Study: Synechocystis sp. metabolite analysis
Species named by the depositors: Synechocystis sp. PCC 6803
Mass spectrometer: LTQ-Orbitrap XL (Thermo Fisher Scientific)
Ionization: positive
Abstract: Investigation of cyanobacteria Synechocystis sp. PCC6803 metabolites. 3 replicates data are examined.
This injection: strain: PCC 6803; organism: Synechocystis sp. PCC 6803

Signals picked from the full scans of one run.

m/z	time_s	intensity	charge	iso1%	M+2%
829.3923	1126	4.7e4	-	-	-
872.1435	1126	3.5e4	-	-	-
244.1113	1126	3.5e4	-	-	-
362.9261	1126	3.3e4	-	-	-
305.0007	1129	2.4e5	-	-	-
1697.9565	1129	6.9e4	2	164	-
372.9882	1129	4.5e4	-	-	-
1201.9896	1129	3.6e4	-	-	-
1280.5007	1129	3.5e4	1	66	-
849.9832	1131	1.8e5	-	-	-
850.2340	1131	1.3e5	-	-	-
320.9746	1131	5.2e4	-	-	-
268.2018	1133	1.8e5	1	16	-
228.0571	1136	1.1e5	-	-	-
1140.3028	1136	3.8e4	-	-	-
692.1248	1136	3.8e4	-	-	-
855.2951	1138	2.1e5	1	37	-
1018.4916	1138	1.9e5	2	103	-
236.0433	1138	1.4e5	-	-	-
1698.9592	1138	1.1e5	1	42	-
984.3032	1138	9.6e4	1	41	-
1134.3120	1138	8.4e4	-	-	-
1699.4602	1138	7.8e4	-	-	-
575.1170	1138	7.8e4	-	-	-
721.1539	1138	7.5e4	-	-	-
515.1371	1138	6.2e4	-	-	-
1006.2849	1138	5.1e4	-	-	-
523.1033	1138	5.1e4	-	-	-
1025.4338	1138	4.6e4	-	-	-
780.2181	1138	4.3e4	-	-	-
306.0929	1138	4.2e4	-	-	-
284.0218	1138	4.0e4	-	-	-
581.1645	1138	3.9e4	-	-	-
1271.6931	1138	3.8e4	-	-	-
699.1720	1141	1.8e5	1	22	-
677.1899	1141	1.6e5	1	26	-
786.2054	1141	1.4e5	1	29	-
1018.3086	1141	8.7e4	1	49	-
724.2619	1141	7.9e4	-	-	-
220.0684	1141	5.6e4	-	-	-
841.2071	1141	4.6e4	-	-	-
580.1960	1141	4.5e4	-	-	-
951.4206	1141	4.3e4	-	-	-
1125.3340	1143	2.3e5	1	49	-
849.7325	1143	1.9e5	-	-	-
850.4846	1143	6.8e4	-	-	-
808.1891	1143	4.5e4	-	-	-
553.9298	1143	3.8e4	-	-	-
298.9927	1143	3.7e4	-	-	-
624.0949	1143	3.3e4	-	-	-
624.1370	1145	1.8e5	1	27	-
1147.3167	1145	7.4e4	1	43	-
937.1953	1145	5.1e4	1	44	-
309.5636	1145	4.6e4	-	-	-
235.1748	1145	4.4e4	-	-	-
916.2171	1145	4.1e4	-	-	-
1181.3219	1145	3.3e4	-	-	-
225.0158	1148	2.1e5	-	-	-
840.2031	1148	1.6e5	-	-	-
949.2186	1148	1.2e5	1	36	-
1099.9981	1148	9.9e4	2	112	-
1159.3397	1148	9.7e4	1	51	-
956.3437	1148	8.4e4	1	46	-
618.1290	1148	7.5e4	-	-	-
862.1852	1148	7.1e4	-	-	-
580.1889	1148	6.5e4	-	-	-
971.2005	1148	6.5e4	-	-	-
278.0634	1148	6.5e4	-	-	-
580.1514	1148	5.2e4	-	-	-
521.0666	1148	5.0e4	-	-	-
335.0733	1148	4.5e4	-	-	-
1187.2670	1148	4.1e4	-	-	-
869.3104	1148	4.0e4	1	54	-
543.0486	1148	3.8e4	-	-	-
1274.2997	1148	3.6e4	-	-	-
637.1613	1148	3.3e4	-	-	-
386.0260	1150	9.8e4	-	-	-
408.0079	1150	7.3e4	-	-	-
1042.1969	1150	6.2e4	-	-	-
333.1403	1150	4.4e4	-	-	-
348.0520	1150	4.1e4	-	-	-
630.0818	1153	1.9e5	1	15	-
717.1154	1153	1.8e5	-	-	-
940.4298	1153	1.2e5	2	95	-
348.0813	1153	1.1e5	-	-	-
915.2133	1153	1.1e5	-	-	-
330.0906	1153	9.7e4	-	-	-
739.0972	1153	7.2e4	-	-	-
652.0639	1153	6.3e4	-	-	-
955.1634	1153	6.2e4	-	-	-
172.0716	1153	5.8e4	-	-	-
711.1283	1153	4.3e4	-	-	-
1242.3344	1153	4.1e4	-	-	-
349.0678	1155	2.6e5	-	-	-
707.1312	1155	1.7e5	1	23	-
983.9464	1155	1.5e5	2	114	-
460.0215	1155	8.5e4	-	-	-
222.0117	1155	5.9e4	-	-	-
235.1751	1155	5.9e4	-	-	-
644.3138	1155	4.4e4	-	-	-
810.3815	1155	4.2e4	2	97	-
234.5387	1155	3.5e4	-	-	-
404.0252	1155	3.5e4	-	-	-
578.1575	1157	2.5e5	1	22	-
1010.2307	1157	1.7e5	1	38	-
348.0581	1157	7.3e4	-	-	-
1032.2124	1157	6.4e4	1	41	-
348.0887	1157	4.8e4	-	-	-
348.0486	1157	4.2e4	-	-	-
682.1268	1159	1.1e5	1	29	-
1127.3493	1159	7.8e4	1	48	-
586.1600	1159	7.2e4	-	-	-
1242.3103	1159	5.5e4	1	53	-
219.0723	1159	5.0e4	-	-	-
600.1394	1159	4.3e4	-	-	-
379.1709	1159	3.7e4	-	-	-
595.0935	1159	3.7e4	-	-	-
1149.3321	1159	3.6e4	-	-	-
1138.3096	1159	3.3e4	-	-	-
548.1614	1162	2.5e5	-	-	-
917.2288	1162	2.2e5	1	31	-
939.2109	1162	8.8e4	-	-	-
1208.3289	1162	6.5e4	1	52	-
190.0822	1162	5.2e4	-	-	-
1177.2589	1162	4.1e4	-	-	-
961.1923	1162	3.9e4	-	-	-
548.1216	1162	3.8e4	-	-	-
293.5687	1164	2.1e5	-	-	-
548.2035	1164	2.0e5	1	26	-
566.1935	1164	1.1e5	-	-	-
548.1425	1164	9.8e4	-	-	-
548.2220	1164	8.5e4	-	-	-
548.1499	1164	6.7e4	1	36	-
1155.2764	1164	4.4e4	1	51	-
193.0818	1164	4.3e4	-	-	-
855.2855	1164	3.9e4	-	-	-
997.2242	1164	3.4e4	-	-	-
548.1146	1164	3.3e4	-	-	-
808.2136	1166	2.6e5	1	26	-
1210.3440	1166	1.9e5	1	34	12
1117.3423	1166	1.8e5	1	57	18
882.2400	1166	1.4e5	1	31	-
1115.3267	1166	9.8e4	1	46	-
852.1773	1166	7.2e4	-	-	-
904.2218	1166	5.3e4	-	-	-
534.9359	1166	5.2e4	-	-	-
1141.4952	1166	4.3e4	2	114	-
1442.4201	1166	4.3e4	1	84	-
923.1970	1166	3.5e4	-	-	-
880.2235	1166	3.3e4	-	-	-
911.2420	1166	3.3e4	-	-	-
1084.0025	1169	2.3e5	2	88	-
357.0456	1169	1.5e5	-	-	-
308.0641	1169	1.5e5	-	-	-
548.2087	1169	1.4e5	1	35	-
830.1953	1169	1.4e5	1	25	-
548.1542	1169	1.0e5	1	23	-
660.1347	1169	1.0e5	1	19	-
1139.3244	1169	9.5e4	1	52	-
285.5799	1169	7.5e4	-	-	-
1232.3261	1169	7.2e4	1	46	-
608.1211	1169	6.1e4	-	-	-
1156.4574	1169	6.1e4	1	44	-
665.1728	1169	5.9e4	-	-	-
548.1357	1169	5.4e4	-	-	-
575.1429	1169	4.9e4	2	40	-
548.2328	1169	4.8e4	-	-	-
1137.3084	1169	4.2e4	-	-	-
548.1644	1171	2.4e5	1	23	-
548.2154	1171	1.1e5	1	25	-
599.1873	1171	6.8e4	-	-	-
294.0703	1171	6.5e4	-	-	-
602.1027	1171	6.4e4	-	-	-
549.1654	1171	5.9e4	-	-	-
1094.9935	1171	5.2e4	2	93	-
810.4418	1171	4.9e4	-	-	-
546.1485	1171	4.5e4	-	-	-
567.1568	1171	4.5e4	-	-	-
234.9978	1171	4.0e4	-	-	-
548.2457	1171	3.5e4	-	-	-
265.1029	1173	1.2e5	-	-	-
435.1355	1176	6.0e4	-	-	-
728.1225	1176	3.3e4	-	-	-
304.1001	1178	8.0e4	-	-	-
200.0758	1178	4.7e4	-	-	-
582.1887	1178	3.8e4	-	-	-
729.1132	1178	3.5e4	-	-	-
234.1083	1178	3.4e4	-	-	-
202.0475	1180	1.3e5	-	-	-
810.3801	1180	3.7e4	-	-	-
511.1703	1183	8.8e4	1	18	-
178.4950	1183	3.6e4	-	-	-
299.0818	1186	8.5e4	-	-	-
307.0794	1186	5.5e4	-	-	-
960.3533	1186	5.2e4	-	-	-
938.3715	1186	4.0e4	-	-	-
951.9222	1186	3.5e4	-	-	-
242.9824	1189	7.0e4	-	-	-
597.1566	1189	3.6e4	-	-	-
410.1669	1192	7.4e4	-	-	-
810.8810	1192	3.7e4	2	51	-
160.0353	1202	1.2e5	-	-	-
866.3905	1202	4.8e4	1	46	-
236.9981	1206	4.8e4	-	-	-
378.0432	1206	4.7e4	-	-	-
540.1671	1206	3.4e4	-	-	-
226.9515	1209	2.6e5	-	-	-
217.1046	1209	1.4e5	-	-	-
367.6404	1209	3.8e4	-	-	-
196.0815	1209	3.7e4	-	-	-
294.9388	1212	6.4e4	-	-	-
242.9253	1212	5.5e4	-	-	-
1110.6658	1212	4.5e4	-	-	-
810.9430	1212	4.4e4	-	-	-
362.9262	1215	5.1e4	-	-	-
220.0928	1215	4.6e4	-	-	-
552.1783	1219	1.4e5	1	25	-
578.1938	1219	5.1e4	-	-	-
175.1311	1219	4.5e4	-	-	-
432.1617	1229	1.4e5	2	42	-
527.1582	1232	2.4e5	1	18	-
446.1592	1232	9.6e4	2	50	-
522.2028	1232	5.0e4	-	-	-
325.1127	1232	4.0e4	-	-	-
595.1456	1232	3.6e4	-	-	-
536.1833	1235	1.2e5	1	23	-
173.0784	1235	7.7e4	-	-	-
487.1656	1235	5.6e4	-	-	-
863.3167	1235	3.8e4	-	-	-
430.9136	1238	3.8e4	-	-	-
562.3360	1238	3.4e4	-	-	-
215.1253	1238	3.4e4	-	-	-
184.1080	1242	4.0e4	-	-	-
194.1175	1242	3.7e4	-	-	-
832.8979	1245	1.4e5	-	-	-
385.1286	1245	1.0e5	1	14	-
810.8884	1245	5.0e4	-	-	-
158.0964	1245	4.8e4	-	-	-
957.4150	1248	9.5e4	1	39	-
1361.2610	1248	8.6e4	-	-	-
1619.8227	1248	7.1e4	-	-	-
235.1756	1248	5.8e4	-	-	-
810.4525	1248	3.9e4	1	47	-
933.1013	1248	3.7e4	1	41	-
312.0664	1248	3.4e4	-	-	-
236.0795	1252	1.8e5	1	13	-
417.2219	1252	7.6e4	-	-	-
207.1590	1252	5.0e4	-	-	-
288.0929	1252	4.9e4	-	-	-
420.1723	1252	4.9e4	-	-	-
154.1338	1252	4.7e4	-	-	-
982.9322	1252	4.4e4	-	-	-
470.1438	1252	4.1e4	-	-	-
325.0562	1252	3.6e4	-	-	-
886.3776	1255	2.6e5	1	40	11
368.0229	1255	1.8e5	1	11	-
971.9409	1255	8.6e4	2	84	-
647.1109	1255	6.1e4	-	-	-
667.2861	1258	1.0e5	2	57	-
210.0061	1258	7.8e4	-	-	-
436.0103	1258	5.9e4	-	-	-
362.0148	1258	4.6e4	-	-	-
382.0756	1258	3.9e4	-	-	-
235.1684	1258	3.6e4	-	-	-
503.9976	1258	3.4e4	-	-	-
325.1604	1261	4.5e4	-	-	-
1115.0532	1268	5.3e4	-	-	-
554.1340	1268	4.8e4	-	-	-
1127.6902	1271	6.9e4	-	-	-
547.9352	1271	6.9e4	-	-	-
235.1874	1271	4.8e4	1	22	-
866.8921	1271	4.1e4	-	-	-
570.3248	1281	6.4e4	-	-	-
287.0762	1281	5.4e4	-	-	-
346.0622	1281	4.2e4	-	-	-
378.0442	1281	3.6e4	-	-	-
337.0936	1284	8.9e4	2	27	-
518.1728	1284	4.5e4	-	-	-
403.1934	1284	4.4e4	-	-	-
415.1975	1287	1.3e5	-	-	-
255.5697	1290	1.8e5	2	17	-
810.8879	1290	4.1e4	-	-	-
203.1502	1293	3.5e4	-	-	-
810.9498	1297	3.4e4	-	-	-
832.3966	1303	1.8e5	-	-	-
1147.7573	1303	7.6e4	-	-	-
810.9483	1303	4.5e4	-	-	-
830.2900	1307	3.7e4	-	-	-
276.0829	1310	3.6e4	-	-	-
1537.1311	1313	5.4e4	-	-	-
1535.7944	1313	4.2e4	-	-	-
1536.7965	1316	8.7e4	1	26	-
1536.4629	1316	8.6e4	-	-	-
181.0733	1316	5.1e4	-	-	-
1152.5989	1316	4.3e4	-	-	-
411.2031	1320	6.5e4	-	-	-
548.2692	1320	6.5e4	-	-	-
1536.1288	1323	6.8e4	-	-	-
1152.3483	1323	4.9e4	2	76	-
330.0596	1323	3.7e4	-	-	-
484.2135	1326	3.5e4	-	-	-
523.1879	1326	3.3e4	-	-	-
1081.2198	1329	5.5e4	-	-	-
1537.4650	1329	4.6e4	-	-	-
339.0551	1333	1.5e5	2	20	-
553.9298	1333	5.7e4	-	-	-
1080.2177	1333	4.7e4	-	-	-
732.2318	1333	4.0e4	-	-	-
1146.7540	1336	1.2e5	-	-	-
863.0445	1336	9.2e4	-	-	-
833.3994	1336	7.8e4	-	-	-
1361.7623	1336	7.1e4	-	-	-
675.1419	1336	5.1e4	-	-	-
228.0669	1336	3.7e4	-	-	-
822.9095	1339	1.1e5	-	-	-
235.1749	1339	8.6e4	-	-	-
810.3820	1339	7.0e4	1	32	-
338.5762	1339	6.7e4	-	-	-
810.3768	1339	4.7e4	-	-	-
411.4538	1339	4.6e4	-	-	-
173.0301	1339	4.0e4	-	-	-
587.3036	1339	4.0e4	-	-	-
346.0623	1339	3.9e4	-	-	-
609.3025	1339	3.4e4	-	-	-
1123.6273	1339	3.4e4	1	85	-
378.0233	1339	3.3e4	-	-	-
337.0937	1342	2.3e5	2	25	-
1080.8860	1342	8.8e4	-	-	-
339.0724	1342	4.1e4	2	25	-
290.0746	1342	3.3e4	-	-	-
432.0257	1349	1.3e5	2	28	-
415.6991	1349	6.5e4	-	-	-
235.1688	1349	3.3e4	-	-	-
538.1990	1352	7.7e4	-	-	-
290.1346	1352	3.7e4	-	-	-
443.1587	1355	2.5e5	1	13	-
209.9460	1355	7.8e4	-	-	-
872.3617	1359	3.9e4	1	25	-
329.0962	1359	3.8e4	-	-	-
464.1373	1362	1.2e5	1	19	-
195.5757	1362	7.2e4	-	-	-
419.1905	1362	6.4e4	-	-	-
486.1192	1362	4.6e4	-	-	-
579.2700	1362	3.5e4	-	-	-
588.1098	1362	3.4e4	-	-	-
482.1478	1362	3.3e4	-	-	-
665.1517	1365	2.3e5	1	21	9
294.5584	1365	2.0e5	2	27	-
322.0790	1365	4.7e4	2	46	-
322.0971	1365	4.1e4	-	-	-
282.2215	1365	3.9e4	-	-	-
709.1158	1365	3.9e4	-	-	-
323.5880	1368	1.3e5	-	-	-
687.1337	1368	9.5e4	1	18	-
349.0481	1368	7.6e4	-	-	-
539.1831	1368	7.1e4	-	-	-
536.1834	1374	1.2e5	-	-	-
652.0526	1381	1.5e5	-	-	-
230.0372	1381	8.4e4	-	-	-
674.0346	1381	5.6e4	-	-	-
531.2521	1381	4.2e4	-	-	-
682.9822	1381	4.0e4	1	38	-
662.0077	1381	4.0e4	-	-	-
548.6032	1381	3.9e4	-	-	-
570.8265	1381	3.7e4	-	-	-
625.1153	1381	3.6e4	-	-	-
1655.6560	1381	3.4e4	1	65	-
630.0707	1384	2.6e5	1	21	-
350.0288	1384	4.0e4	-	-	-
336.2077	1384	3.9e4	-	-	-
221.0591	1384	3.8e4	-	-	-
667.1132	1387	9.3e4	1	21	-
324.5688	1387	7.4e4	-	-	-
689.0951	1387	4.1e4	-	-	-
586.1598	1387	3.4e4	-	-	-
315.0890	1387	3.3e4	-	-	-
661.0002	1390	1.7e5	-	-	-
293.5777	1390	1.4e5	2	26	-
571.2456	1390	1.2e5	1	17	-
229.0879	1390	8.6e4	2	22	-
403.0301	1390	6.3e4	-	-	-
668.2327	1390	5.7e4	1	19	-
627.1747	1390	4.7e4	-	-	-
559.2538	1390	4.6e4	-	-	-
601.9996	1390	3.9e4	-	-	-
593.0520	1390	3.7e4	-	-	-
268.0943	1390	3.7e4	-	-	-
685.2593	1390	3.4e4	-	-	-
322.0619	1394	1.6e5	2	19	-
571.0701	1394	8.0e4	-	-	-
687.1337	1394	7.2e4	1	24	-
419.4413	1394	6.2e4	-	-	-
551.8531	1394	5.6e4	-	-	-
321.0806	1397	1.4e5	2	24	-
349.0480	1397	7.8e4	-	-	-
430.1553	1397	6.5e4	-	-	-
322.0788	1397	4.2e4	-	-	-
684.2557	1399	1.3e5	-	-	-
649.2186	1399	8.0e4	1	29	-
655.1994	1399	7.6e4	2	45	-
